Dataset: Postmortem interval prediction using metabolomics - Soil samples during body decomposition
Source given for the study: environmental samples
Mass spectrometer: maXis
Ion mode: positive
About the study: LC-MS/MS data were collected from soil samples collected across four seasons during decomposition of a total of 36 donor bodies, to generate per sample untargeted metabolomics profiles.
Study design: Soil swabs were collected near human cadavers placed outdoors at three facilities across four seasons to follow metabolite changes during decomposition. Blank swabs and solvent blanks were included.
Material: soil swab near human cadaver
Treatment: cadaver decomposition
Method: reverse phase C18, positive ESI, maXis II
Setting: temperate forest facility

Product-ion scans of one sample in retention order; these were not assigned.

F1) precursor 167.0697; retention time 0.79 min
84.960 [13], 98.932 [10], 120.979 [14], 149.058 [7], 156.951 [8], 167.067 [100]

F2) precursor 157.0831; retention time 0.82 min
125.002 [8], 137.021 [10], 139.033 [9], 157.081 [100]

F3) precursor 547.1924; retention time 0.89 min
233.079 [20], 234.087 [4], 283.008 [2], 288.065 [2], 336.985 [2], 337.026 [4], 337.100 [100], 338.036 [4], 338.057 [4], 338.105 [20], 339.085 [2], 339.104 [2]

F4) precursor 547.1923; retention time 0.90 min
225.054 [2], 233.078 [17], 233.113 [2], 261.108 [5], 321.929 [2], 332.108 [2], 337.105 [100], 338.106 [23], 359.149 [2], 370.939 [3]

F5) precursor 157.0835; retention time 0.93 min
125.010 [11], 129.088 [6], 138.036 [10], 157.082 [100]

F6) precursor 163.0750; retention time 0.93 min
105.033 [37], 127.072 [15], 146.092 [13], 163.071 [100]

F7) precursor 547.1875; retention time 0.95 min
233.045 [4], 233.077 [14], 234.075 [5], 337.011 [3], 337.103 [100], 337.921 [3], 338.104 [15], 339.109 [4], 351.108 [3]

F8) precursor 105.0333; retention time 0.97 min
105.019 [26], 105.035 [100], 105.130 [5]

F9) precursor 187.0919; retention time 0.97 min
99.081 [14], 154.087 [10], 159.972 [20], 167.008 [15], 169.088 [10], 170.092 [14], 171.080 [9], 181.949 [8], 184.916 [8], 187.094 [100]

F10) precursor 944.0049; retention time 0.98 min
339.052 [9], 339.208 [4], 418.041 [10], 424.485 [8], 629.337 [5], 653.889 [3], 663.307 [5], 690.002 [6], 862.214 [2], 901.905 [2], 934.395 [5], 943.995 [100]

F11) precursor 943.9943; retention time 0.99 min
118.976 [10], 206.986 [9], 345.906 [7], 610.227 [6], 627.185 [6], 638.949 [6], 657.978 [8], 664.289 [7], 737.410 [10], 755.150 [7], 925.043 [4], 940.956 [10], 942.214 [4], 944.005 [100]

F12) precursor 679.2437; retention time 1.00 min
337.103 [58], 338.105 [12], 339.206 [3], 364.957 [3], 365.023 [4], 365.061 [7], 365.134 [100], 366.066 [4], 366.140 [25], 367.007 [2], 367.137 [4], 367.162 [3], 368.126 [3], 563.947 [3]

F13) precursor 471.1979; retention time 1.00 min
233.088 [15], 234.078 [13], 255.045 [14], 261.102 [38], 327.209 [10], 335.013 [10], 337.099 [100], 338.079 [15], 338.115 [23], 340.115 [17], 340.204 [11], 402.011 [10], 411.117 [11], 469.071 [15]

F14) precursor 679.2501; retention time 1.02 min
267.114 [3], 337.104 [70], 338.085 [3], 338.114 [10], 339.108 [3], 365.134 [100], 365.986 [2], 366.078 [6], 366.143 [32], 367.129 [4], 525.993 [2], 647.064 [2]

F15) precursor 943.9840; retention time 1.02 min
230.864 [37], 233.078 [67], 327.091 [80], 333.110 [84], 523.259 [78], 565.905 [63], 571.082 [100], 580.182 [59], 658.882 [71], 661.098 [78], 663.371 [57], 677.970 [94], 859.029 [57], 874.547 [59]

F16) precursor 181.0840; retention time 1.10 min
84.962 [7], 97.095 [6], 103.071 [6], 105.036 [6], 111.004 [5], 159.967 [28], 160.990 [6], 163.078 [9], 164.053 [6], 165.072 [8], 165.114 [26], 170.062 [7], 179.114 [9], 181.083 [100]

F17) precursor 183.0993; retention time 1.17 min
109.098 [34], 125.942 [22], 131.969 [30], 132.971 [31], 141.061 [22], 155.108 [20], 159.970 [86], 161.971 [30], 165.085 [48], 166.059 [19], 166.118 [23], 177.980 [43], 178.965 [20], 183.096 [100]

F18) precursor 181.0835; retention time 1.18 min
77.052 [26], 96.032 [18], 105.034 [21], 159.970 [100], 165.094 [14]

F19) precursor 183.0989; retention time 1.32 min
89.933 [2], 99.046 [2], 125.043 [3], 141.031 [2], 141.960 [6], 155.057 [2], 155.098 [3], 159.933 [3], 159.967 [11], 160.953 [2], 164.063 [2], 165.094 [2], 177.981 [2], 183.098 [100]

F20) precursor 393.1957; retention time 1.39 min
143.148 [4], 150.032 [12], 183.091 [8], 223.067 [3], 232.969 [9], 233.042 [18], 233.077 [100], 234.084 [22], 253.050 [6], 286.036 [13], 313.056 [8], 347.196 [10], 370.148 [8], 391.150 [11]

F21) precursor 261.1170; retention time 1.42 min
132.106 [3], 143.107 [4], 197.044 [2], 209.157 [3], 235.079 [2], 242.990 [2], 261.115 [100]

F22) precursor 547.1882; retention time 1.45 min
207.166 [2], 214.112 [2], 229.925 [3], 233.076 [18], 234.084 [3], 267.144 [3], 337.105 [100], 338.113 [26], 343.945 [3], 407.038 [4], 513.104 [2], 516.202 [3]

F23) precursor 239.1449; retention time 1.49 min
83.086 [44], 105.029 [31], 106.034 [39], 117.090 [44], 130.993 [37], 163.079 [100], 164.074 [37], 166.998 [28], 177.083 [35], 177.112 [51], 220.171 [57], 221.078 [16], 235.102 [45], 237.092 [28]

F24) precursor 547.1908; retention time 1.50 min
233.075 [16], 327.362 [3], 332.214 [2], 333.198 [3], 337.013 [4], 337.103 [100], 338.078 [6], 338.106 [11], 338.199 [4], 339.088 [4], 383.020 [3], 407.055 [2], 412.936 [3]

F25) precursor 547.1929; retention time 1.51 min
233.075 [17], 234.089 [3], 276.072 [3], 307.001 [2], 336.064 [2], 336.170 [2], 337.017 [2], 337.102 [100], 338.107 [18], 339.114 [8], 389.173 [2], 451.951 [2]

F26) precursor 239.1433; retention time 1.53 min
85.098 [23], 105.034 [30], 117.074 [5], 133.085 [14], 163.030 [18], 163.075 [65], 175.084 [15], 216.921 [17], 222.152 [17], 239.147 [100]

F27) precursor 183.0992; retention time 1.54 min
97.965 [7], 159.969 [18], 159.991 [8], 160.973 [6], 161.977 [3], 165.084 [14], 176.982 [6], 177.975 [17], 183.098 [100]

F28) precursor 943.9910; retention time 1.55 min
233.072 [4], 337.108 [12], 424.477 [11], 486.914 [5], 610.925 [4], 615.949 [6], 657.977 [3], 673.826 [6], 690.933 [3], 710.746 [3], 893.935 [4], 924.892 [3], 931.174 [3], 944.001 [100]

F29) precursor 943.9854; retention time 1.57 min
289.043 [4], 405.025 [8], 425.395 [8], 566.965 [4], 583.987 [5], 597.027 [5], 663.339 [5], 677.920 [5], 677.959 [4], 679.949 [5], 733.852 [5], 733.910 [7], 795.270 [4], 943.995 [100]

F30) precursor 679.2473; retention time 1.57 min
83.915 [2], 160.973 [3], 337.106 [52], 338.105 [9], 339.089 [2], 365.134 [100], 365.218 [2], 366.060 [3], 366.140 [20], 367.077 [3], 367.110 [5], 367.135 [4], 368.140 [3], 510.099 [2]

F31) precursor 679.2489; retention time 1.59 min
178.998 [3], 335.202 [3], 337.104 [52], 338.004 [3], 338.109 [19], 339.084 [4], 365.075 [12], 365.136 [100], 366.120 [15], 366.140 [12], 367.079 [4], 367.130 [3], 379.104 [3], 408.911 [3]

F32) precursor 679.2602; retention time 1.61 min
261.114 [3], 320.185 [2], 337.030 [2], 337.104 [59], 338.100 [15], 339.068 [2], 365.014 [5], 365.135 [100], 365.996 [3], 366.139 [19], 367.139 [2], 367.161 [3], 636.312 [2]

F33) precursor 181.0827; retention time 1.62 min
105.018 [3], 139.023 [8], 139.937 [6], 165.035 [8], 165.092 [2], 165.110 [5], 181.081 [100]

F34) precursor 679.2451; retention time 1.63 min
164.072 [2], 207.110 [2], 337.031 [7], 337.105 [52], 338.104 [7], 339.100 [3], 365.138 [100], 366.021 [2], 366.139 [20], 367.148 [2], 383.250 [2]

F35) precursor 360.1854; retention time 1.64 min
105.038 [14], 122.096 [8], 163.031 [14], 163.072 [100], 164.022 [9], 164.063 [7], 164.072 [10], 261.114 [5], 287.710 [5], 343.137 [6], 358.176 [9]

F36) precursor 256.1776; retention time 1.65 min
95.067 [18], 103.084 [22], 126.097 [15], 161.097 [27], 163.057 [24], 163.132 [19], 169.005 [13], 189.094 [20], 213.178 [15], 217.078 [16], 237.226 [19], 239.079 [25], 239.115 [69], 239.157 [100]

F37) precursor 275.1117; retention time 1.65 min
247.040 [72], 251.072 [80], 251.089 [87], 267.035 [30], 273.163 [100]

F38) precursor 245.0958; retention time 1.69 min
181.048 [5], 183.001 [7], 199.123 [9], 219.124 [7], 223.031 [15], 229.146 [7], 245.099 [100]

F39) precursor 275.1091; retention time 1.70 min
105.039 [14], 115.039 [5], 183.171 [12], 185.064 [15], 205.079 [18], 212.909 [11], 247.068 [11], 251.048 [11], 275.110 [100]

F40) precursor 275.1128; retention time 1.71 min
105.033 [14], 217.080 [9], 235.093 [8], 242.078 [11], 249.000 [14], 259.100 [11], 259.132 [12], 275.109 [100]

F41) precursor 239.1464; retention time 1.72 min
89.063 [15], 105.028 [12], 113.051 [14], 127.141 [19], 133.066 [17], 133.088 [100], 134.098 [24], 163.037 [14], 163.060 [56], 163.074 [90], 177.102 [22], 178.096 [17], 195.121 [27], 221.214 [17]

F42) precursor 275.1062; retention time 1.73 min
157.093 [81], 235.062 [79], 235.095 [100], 257.032 [51], 259.192 [19]

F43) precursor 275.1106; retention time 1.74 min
165.056 [12], 201.034 [9], 247.022 [4], 252.087 [8], 258.136 [7], 263.064 [12], 275.111 [100]

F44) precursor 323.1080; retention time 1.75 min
145.022 [21], 149.064 [16], 184.138 [16], 190.039 [19], 231.072 [24], 233.040 [16], 233.073 [25], 251.055 [10], 265.148 [11], 269.120 [14], 277.045 [23], 277.097 [100], 295.117 [12], 321.163 [12]

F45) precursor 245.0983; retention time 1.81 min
105.036 [11], 107.047 [10], 159.025 [10], 181.088 [8], 185.034 [8], 203.030 [8], 226.212 [6], 227.047 [7], 227.162 [7], 245.098 [100]

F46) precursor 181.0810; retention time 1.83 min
97.069 [28], 116.006 [30], 135.058 [38], 141.959 [80], 159.968 [15], 161.977 [21], 165.094 [100], 178.831 [7]

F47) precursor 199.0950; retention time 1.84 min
127.111 [6], 152.119 [19], 170.002 [3], 173.030 [7], 181.086 [24], 199.092 [100]

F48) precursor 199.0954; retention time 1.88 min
95.089 [59], 105.019 [75], 105.035 [100], 141.034 [43], 160.990 [57], 174.954 [78], 181.080 [57], 183.091 [51]

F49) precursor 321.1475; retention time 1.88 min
165.013 [23], 189.039 [20], 207.040 [36], 230.958 [24], 267.053 [26], 277.079 [17], 277.090 [26], 303.150 [100], 303.711 [10], 304.145 [88], 319.116 [7], 319.204 [13], 319.237 [63]

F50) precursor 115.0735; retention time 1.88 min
97.065 [40], 115.076 [100]

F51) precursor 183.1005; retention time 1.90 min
93.072 [13], 99.048 [25], 113.961 [15], 123.085 [16], 125.018 [10], 137.093 [31], 159.968 [10], 160.075 [5], 160.973 [11], 165.029 [13], 165.094 [43], 165.995 [5], 169.057 [11], 183.098 [100]

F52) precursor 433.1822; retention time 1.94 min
164.078 [7], 169.054 [7], 189.040 [10], 194.092 [8], 217.030 [8], 223.082 [12], 223.099 [15], 225.071 [14], 225.109 [7], 233.036 [9], 233.077 [100], 234.075 [19], 261.068 [7], 273.044 [11]

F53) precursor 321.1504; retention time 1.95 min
165.089 [8], 176.068 [7], 204.065 [5], 216.016 [6], 263.060 [5], 275.110 [10], 303.134 [37], 303.187 [5], 305.156 [12], 317.084 [5], 319.083 [6], 319.137 [20], 319.231 [9], 321.150 [100]

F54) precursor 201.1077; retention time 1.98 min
99.083 [32], 103.036 [36], 105.034 [25], 165.062 [43], 167.105 [35], 183.085 [77], 183.104 [100], 185.079 [34]

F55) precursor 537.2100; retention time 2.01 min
223.093 [8], 225.080 [8], 225.104 [11], 247.100 [5], 297.119 [6], 303.076 [6], 307.199 [5], 325.199 [5], 337.022 [7], 337.104 [100], 338.107 [29], 339.114 [10], 365.136 [7], 376.140 [6]

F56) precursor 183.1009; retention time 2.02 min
91.037 [42], 93.069 [59], 97.069 [30], 97.962 [26], 107.980 [11], 109.044 [49], 123.085 [44], 141.954 [30], 159.969 [60], 165.045 [35], 165.091 [100]

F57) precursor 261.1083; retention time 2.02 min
145.115 [76], 170.021 [64], 183.031 [100], 200.130 [16], 207.061 [94], 209.120 [81], 221.146 [49], 225.145 [64], 235.045 [63], 243.076 [66], 244.157 [61], 252.055 [61], 259.236 [95]

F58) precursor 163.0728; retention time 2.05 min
105.035 [23], 106.039 [15], 148.038 [32], 163.072 [100]

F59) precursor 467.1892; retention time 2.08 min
188.999 [8], 190.048 [10], 201.067 [8], 219.076 [7], 223.079 [8], 229.045 [12], 265.147 [6], 280.081 [6], 293.177 [7], 303.102 [6], 305.143 [7], 309.025 [6], 322.213 [10], 467.187 [100]

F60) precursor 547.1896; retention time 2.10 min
197.047 [4], 233.076 [11], 234.064 [5], 251.115 [5], 280.050 [3], 293.040 [3], 297.061 [4], 321.940 [3], 337.103 [100], 338.101 [27], 350.128 [3], 442.079 [4], 453.917 [3], 468.928 [3]

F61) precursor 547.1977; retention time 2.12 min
165.045 [2], 233.049 [9], 233.078 [14], 263.027 [3], 283.147 [3], 303.066 [4], 335.094 [3], 337.103 [100], 338.110 [19], 365.110 [2], 365.135 [3], 398.047 [2], 509.991 [3], 513.154 [3]

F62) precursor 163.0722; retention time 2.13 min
91.055 [4], 105.037 [27], 123.043 [12], 131.971 [7], 139.983 [5], 144.064 [5], 145.020 [4], 163.075 [100]

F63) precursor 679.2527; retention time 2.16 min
337.103 [60], 338.113 [9], 339.117 [3], 365.025 [3], 365.135 [100], 366.142 [23], 367.139 [5]

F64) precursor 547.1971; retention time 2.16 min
229.922 [2], 233.069 [11], 335.186 [2], 337.038 [4], 337.103 [100], 338.040 [3], 338.108 [17], 339.115 [3], 355.192 [2]

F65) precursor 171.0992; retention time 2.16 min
126.885 [4], 128.070 [15], 143.994 [9], 148.042 [19], 154.087 [12], 171.097 [100]

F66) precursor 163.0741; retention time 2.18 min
102.088 [7], 105.016 [8], 105.036 [18], 106.035 [5], 147.041 [6], 147.082 [5], 163.073 [100]

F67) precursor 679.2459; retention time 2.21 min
243.095 [2], 301.065 [2], 337.026 [2], 337.100 [45], 338.109 [11], 339.114 [4], 365.134 [100], 366.137 [24], 367.144 [6]

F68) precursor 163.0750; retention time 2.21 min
104.006 [9], 105.033 [30], 106.039 [11], 135.050 [7], 163.079 [100]

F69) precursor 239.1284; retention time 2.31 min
111.004 [20], 117.066 [35], 133.075 [19], 135.108 [8], 163.075 [100], 164.052 [20], 165.095 [15], 177.093 [21], 179.068 [14], 194.206 [6], 205.080 [17], 221.115 [22]

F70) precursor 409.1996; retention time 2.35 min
111.079 [50], 229.081 [59], 233.078 [64], 236.952 [57], 266.036 [36], 322.104 [44], 339.238 [42], 357.224 [52], 365.150 [85], 367.043 [50], 389.128 [39], 391.171 [97], 391.197 [100], 392.178 [42]

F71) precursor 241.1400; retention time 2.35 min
95.050 [67], 105.031 [63], 113.058 [100], 149.088 [43], 163.093 [82], 182.098 [66], 183.029 [46], 189.090 [46], 195.053 [48], 197.042 [55], 207.100 [54], 207.147 [68], 210.009 [72], 235.087 [62]

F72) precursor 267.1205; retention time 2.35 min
119.094 [12], 124.121 [10], 145.105 [7], 163.066 [9], 174.065 [9], 206.095 [8], 210.079 [7], 239.147 [5], 241.052 [6], 250.130 [7], 256.049 [10], 261.066 [6], 267.117 [100]

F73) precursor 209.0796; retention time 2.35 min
110.060 [26], 117.072 [22], 125.097 [37], 149.054 [100], 167.148 [45], 199.049 [32], 200.016 [39], 207.107 [24]

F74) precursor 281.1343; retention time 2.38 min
97.099 [98], 109.098 [92], 138.051 [65], 151.075 [94], 153.131 [78], 173.085 [55], 177.109 [94], 197.011 [55], 198.997 [54], 220.975 [66], 259.032 [76], 265.138 [61], 265.251 [100], 270.949 [78]

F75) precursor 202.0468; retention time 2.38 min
137.097 [6], 141.091 [14], 167.101 [9], 183.119 [8], 184.027 [7], 187.059 [6], 187.096 [16], 189.155 [4], 202.049 [100]

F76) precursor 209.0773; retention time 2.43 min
105.036 [11], 109.099 [14], 127.049 [13], 149.061 [49], 175.150 [11], 185.032 [10], 188.824 [4], 192.098 [12], 197.007 [13], 209.074 [100]

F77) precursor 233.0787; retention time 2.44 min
81.070 [4], 105.034 [2], 128.069 [2], 149.055 [3], 169.918 [2], 196.999 [3], 207.028 [3], 209.002 [1], 211.065 [4], 215.016 [2], 233.075 [100]

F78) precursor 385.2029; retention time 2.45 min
89.058 [6], 103.040 [4], 131.071 [5], 133.085 [19], 177.108 [12], 207.141 [5], 235.123 [6], 239.156 [6], 254.034 [3], 265.176 [4], 283.166 [5], 327.185 [4], 371.227 [100], 385.204 [10]

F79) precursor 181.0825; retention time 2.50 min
97.970 [21], 105.002 [20], 137.088 [16], 141.958 [15], 157.967 [12], 159.971 [12], 177.977 [4], 181.084 [100]

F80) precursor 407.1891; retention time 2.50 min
115.058 [11], 167.080 [13], 177.057 [15], 233.057 [18], 238.109 [12], 249.121 [13], 259.106 [12], 261.115 [12], 289.108 [12], 298.008 [11], 339.231 [24], 358.250 [17], 405.265 [13], 407.191 [100]

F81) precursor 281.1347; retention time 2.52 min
109.105 [19], 163.103 [9], 177.152 [11], 189.171 [8], 191.158 [10], 193.151 [16], 205.086 [10], 215.002 [10], 220.976 [8], 221.109 [12], 247.231 [13], 251.098 [9], 279.235 [10], 281.131 [100]

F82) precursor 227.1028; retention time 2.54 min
105.029 [12], 109.099 [10], 119.000 [9], 125.083 [12], 149.058 [9], 151.116 [12], 177.042 [11], 183.080 [24], 189.045 [10], 205.093 [61], 207.019 [11], 207.046 [21], 209.147 [9], 227.106 [100]

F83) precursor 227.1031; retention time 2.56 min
99.047 [12], 100.977 [13], 160.055 [11], 183.077 [19], 189.031 [11], 189.049 [14], 191.138 [17], 205.086 [29], 207.053 [28], 210.150 [12], 211.052 [11], 211.097 [10], 225.070 [11], 227.100 [100]

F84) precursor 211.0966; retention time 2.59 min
105.032 [48], 122.036 [11], 149.020 [16], 149.056 [100], 151.035 [13], 167.062 [8], 169.061 [10], 169.118 [6], 178.997 [11], 179.073 [13], 180.072 [16], 181.084 [9], 193.085 [11], 197.056 [8]

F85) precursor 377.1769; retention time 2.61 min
149.049 [16], 178.992 [5], 197.086 [6], 228.202 [4], 234.083 [4], 235.061 [4], 246.055 [4], 249.071 [7], 255.031 [6], 325.071 [4], 328.133 [4], 357.063 [6], 375.157 [8], 377.179 [100]

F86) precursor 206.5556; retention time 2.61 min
105.018 [100], 160.997 [36], 187.076 [47], 205.049 [54]

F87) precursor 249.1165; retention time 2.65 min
115.956 [23], 145.098 [22], 167.049 [20], 189.044 [57], 205.017 [21], 205.092 [33], 207.058 [86], 211.047 [25], 218.079 [27], 225.074 [15], 231.045 [27], 231.116 [19], 233.069 [100], 234.017 [17]

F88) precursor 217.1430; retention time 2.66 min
97.102 [8], 105.036 [31], 113.061 [8], 132.012 [8], 143.112 [19], 160.988 [15], 183.088 [15], 199.079 [11], 215.009 [8], 215.039 [9], 217.141 [100]

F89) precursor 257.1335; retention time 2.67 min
105.035 [11], 144.113 [14], 145.008 [13], 149.094 [10], 167.150 [12], 174.090 [12], 181.105 [17], 206.023 [11], 211.204 [11], 215.109 [16], 220.226 [16], 239.142 [13], 249.016 [22], 257.136 [100]

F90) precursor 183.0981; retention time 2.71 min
93.074 [12], 151.109 [11], 155.069 [18], 159.967 [14], 165.084 [9], 165.111 [16], 167.863 [3], 177.983 [9], 183.098 [100]

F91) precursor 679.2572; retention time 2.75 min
237.045 [4], 325.143 [5], 336.998 [4], 337.103 [80], 338.083 [19], 338.120 [6], 340.148 [4], 365.135 [100], 366.063 [4], 366.139 [44], 367.136 [10], 515.310 [4], 525.287 [5], 547.258 [4]
